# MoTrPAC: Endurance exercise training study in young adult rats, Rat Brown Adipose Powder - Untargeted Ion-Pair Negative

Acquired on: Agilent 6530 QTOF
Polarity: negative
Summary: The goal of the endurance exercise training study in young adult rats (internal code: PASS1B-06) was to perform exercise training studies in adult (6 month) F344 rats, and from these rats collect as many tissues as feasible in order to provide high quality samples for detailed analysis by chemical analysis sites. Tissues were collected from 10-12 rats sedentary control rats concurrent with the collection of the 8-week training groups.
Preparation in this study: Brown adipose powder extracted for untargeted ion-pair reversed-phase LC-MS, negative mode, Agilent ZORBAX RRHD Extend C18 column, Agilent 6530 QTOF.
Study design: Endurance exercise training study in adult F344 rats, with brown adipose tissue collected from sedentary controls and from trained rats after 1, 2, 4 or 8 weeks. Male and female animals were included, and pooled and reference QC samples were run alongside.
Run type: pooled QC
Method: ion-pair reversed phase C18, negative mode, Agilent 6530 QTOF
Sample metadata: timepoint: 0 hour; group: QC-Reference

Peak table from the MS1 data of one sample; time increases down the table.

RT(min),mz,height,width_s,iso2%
1.41,349.092,3.6e3,5,-
1.41,486.079,2.7e3,16,-
1.41,111.010,2.2e3,8,-
1.41,307.074,2.2e3,12,-
1.41,359.157,2.2e3,5,-
1.41,768.116,2.0e3,6,-
1.41,506.146,1.9e3,6,-
1.41,191.021,1.9e3,8,-
1.43,173.011,8.4e3,9,-
1.43,314.028,5.2e3,6,-
1.43,361.079,4.9e3,11,-
1.43,61.989,4.6e3,47,-
1.43,260.150,4.6e3,5,-
1.43,142.999,4.5e3,7,-
1.43,292.034,4.4e3,10,-
1.43,232.014,3.3e3,11,-
1.43,284.092,3.0e3,7,-
1.43,412.117,2.4e3,7,-
1.43,103.041,2.2e3,15,-
1.43,337.138,2.1e3,5,-
1.43,611.145,2.0e3,12,-
1.43,346.059,2.0e3,7,-
1.43,423.153,1.9e3,7,-
1.43,346.090,1.9e3,8,-
1.45,255.134,5.5e3,7,-
1.45,355.060,4.2e3,8,-
1.45,301.153,4.1e3,10,-
1.45,99.010,4.0e3,7,-
1.45,413.123,3.7e3,6,-
1.45,331.120,3.6e3,7,-
1.45,418.138,3.3e3,7,-
1.45,203.093,3.1e3,9,-
1.45,431.095,2.9e3,10,-
1.45,336.136,2.8e3,6,-
1.45,494.121,2.3e3,6,-
1.45,383.057,2.1e3,10,-
1.45,442.074,1.9e3,15,-
1.45,376.035,1.9e3,8,-
1.45,436.112,1.9e3,8,-
1.46,198.076,8.3e3,10,-
